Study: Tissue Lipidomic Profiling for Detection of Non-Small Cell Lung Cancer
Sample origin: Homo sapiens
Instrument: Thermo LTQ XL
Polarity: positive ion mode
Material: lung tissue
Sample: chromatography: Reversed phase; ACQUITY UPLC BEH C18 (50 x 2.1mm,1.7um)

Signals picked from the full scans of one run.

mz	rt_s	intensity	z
648.6188	825	3.2e8	1
630.6085	825	1.8e8	1
815.6877	828	1.5e9	1
184.0704	828	4.2e7	-
974.7342	829	8.7e6	-
622.6038	830	7.7e7	1
604.5935	830	4.2e7	1
674.6335	830	6.1e6	1
837.6696	831	7.5e6	-
812.6865	837	9.0e7	-
794.6758	837	2.2e7	1
802.6201	837	6.8e6	-
874.6422	839	2.4e7	1
906.2472	839	2.2e7	1
651.6393	839	2.1e7	1
844.7162	839	5.8e6	-
818.7070	840	9.4e7	1
624.6210	841	8.2e6	1
644.6260	841	5.9e6	1
856.7049	843	1.6e7	-
662.6362	843	1.2e7	1
829.7057	844	1.2e8	1
121.1207	844	3.6e7	-
880.7048	844	2.6e7	1
906.7178	844	6.6e6	-
102.0903	844	6.4e6	-
668.6468	844	5.3e6	-
636.6214	845	5.8e7	1
618.6112	845	3.6e7	1
804.6732	845	1.5e7	1
103.1106	845	9.4e6	-
369.3477	845	5.2e6	-
786.6266	846	8.8e6	-
857.7083	850	1.2e7	1
882.7162	850	5.6e6	-
812.6444	852	1.2e7	-
634.6424	853	1.4e7	1
846.6847	853	8.3e6	1
832.7240	853	5.6e6	-
872.7001	854	1.1e7	1
898.7150	854	6.6e6	-
676.6521	855	2.1e7	1
658.6421	855	1.0e7	1
843.7214	858	9.7e7	1
653.6469	858	8.1e6	-
264.2650	858	6.5e6	-
650.6369	859	4.5e8	1
632.6265	859	2.5e8	1
672.6191	859	1.5e7	-
980.2669	861	2.7e7	1
830.6553	862	1.0e7	1
673.6223	863	8.5e6	-
652.6485	868	5.1e7	1
832.7073	870	1.2e7	1
858.7221	870	7.2e6	1
664.6546	872	2.6e7	1
840.6761	872	5.7e6	-
646.6441	873	1.2e7	1
942.7474	879	6.0e6	-
577.5150	879	5.7e6	-
1054.2889	880	2.6e7	1
636.6605	880	1.8e7	1
764.6700	881	6.8e6	1
892.7320	881	5.5e6	-
678.6705	885	2.9e7	1
660.6606	885	9.2e6	1
968.7611	887	1.5e7	1
597.4828	887	6.2e6	1
842.7150	888	7.3e6	-
880.7087	891	3.2e8	1
863.6822	891	1.3e8	1
197.0789	891	4.2e7	1
885.6640	891	1.4e7	1
895.7494	892	1.8e7	-
944.7608	894	2.7e7	1
868.7308	894	1.2e7	1
1129.3070	895	1.5e7	1
918.7461	895	1.3e7	1
623.4980	895	1.3e7	1
1128.3056	895	9.8e6	-
970.7765	897	8.1e6	1
573.4830	898	1.1e7	1
599.4984	899	1.4e8	1
792.6996	903	7.0e6	1
625.5133	904	6.7e6	-
996.7916	904	6.3e6	1
894.7461	905	2.9e7	-
818.7149	905	1.1e7	1
844.7310	906	2.8e7	1
870.7464	909	8.8e7	1
920.7617	911	5.2e7	1
946.7769	911	3.7e7	1
972.7918	911	1.5e7	1
601.5133	915	3.0e7	1
896.7614	918	1.2e8	1
922.7760	918	1.0e8	1
102.5291	918	5.3e6	-
627.5282	920	6.0e6	-
794.7146	922	9.2e6	1
846.7447	923	9.6e7	1
820.7297	923	3.2e7	1
121.1220	923	3.0e7	-
877.7158	925	7.8e6	-
872.7599	926	3.8e8	1
898.7753	926	2.0e8	1
575.4972	926	5.6e6	-
910.7755	928	5.3e6	-
948.7907	931	3.5e7	1
974.8057	932	1.4e7	1
834.7458	932	8.3e6	1
950.8048	933	3.5e7	1
860.7611	933	1.9e7	1
976.8187	933	8.8e6	-
924.7906	935	1.2e8	1
886.7752	935	1.3e7	1
102.7531	935	5.7e6	-
903.7305	936	8.6e6	1
929.7455	936	6.1e6	-
369.3475	937	1.3e8	1
666.6107	937	3.0e7	1
796.7278	941	7.7e6	-
874.7738	942	6.1e8	1
848.7586	942	2.1e8	1
822.7434	942	4.4e7	1
879.7288	942	2.1e7	1
575.4960	942	1.2e7	1
577.5113	943	9.1e6	1
900.7892	944	2.9e8	1
100.1978	944	8.5e6	-
853.7144	944	7.1e6	1
100.0862	946	1.6e7	-
905.7452	946	1.2e7	1
100.1973	946	8.4e6	-
977.8238	946	6.3e6	-
912.7892	946	5.7e6	-
121.1211	949	4.7e7	-
836.7605	949	1.1e7	1
952.8214	952	4.1e7	1
888.7913	952	2.4e7	1
862.7756	952	2.1e7	1
914.8053	952	6.6e6	1
978.8363	953	8.6e6	1
102.9771	953	6.1e6	-
926.8056	954	1.3e8	1
369.3468	958	4.0e7	1
881.7452	958	2.0e7	1
907.7604	958	1.0e7	1
876.7898	959	5.0e8	1
902.8049	959	2.9e8	1
850.7744	959	2.3e8	1
577.5116	959	2.2e7	1
100.3103	959	1.5e7	-
603.5276	959	1.1e7	-
100.4218	959	9.3e6	-
824.7593	960	5.4e7	1
551.4964	961	9.4e6	-
855.7303	961	8.0e6	1
928.8199	963	5.7e7	1
890.8071	966	2.5e7	1
955.8410	966	1.5e7	-
916.8223	966	6.0e6	-
864.7922	967	1.9e7	1
838.7772	967	5.9e6	-
980.8521	969	7.7e6	1
839.7795	969	5.8e6	-
954.8374	970	1.9e7	-
121.1212	971	5.7e7	-
956.8529	973	1.2e7	-
909.7773	973	8.4e6	1
904.8230	975	2.2e8	1
930.8379	975	4.8e7	1
100.5346	975	8.9e6	-
605.5443	975	8.0e6	1
878.8076	976	1.8e8	1
883.7629	976	8.1e6	1
579.5291	976	5.2e6	-
852.7922	977	5.4e7	1
957.8573	978	8.5e6	-
862.8144	982	1.3e7	1
892.8240	983	7.3e6	1
836.7997	983	6.3e6	1
985.8896	988	5.7e6	-
932.8568	990	2.5e7	1
958.8723	990	1.1e7	1
984.8868	990	5.4e6	-
906.8414	991	5.3e7	1
880.8259	991	2.4e7	1
121.1216	996	6.3e7	-
864.8321	997	5.8e6	-
986.9046	1002	6.9e6	-
960.8897	1003	7.9e6	1
934.8742	1007	6.6e6	-
121.1221	1050	7.7e7	-
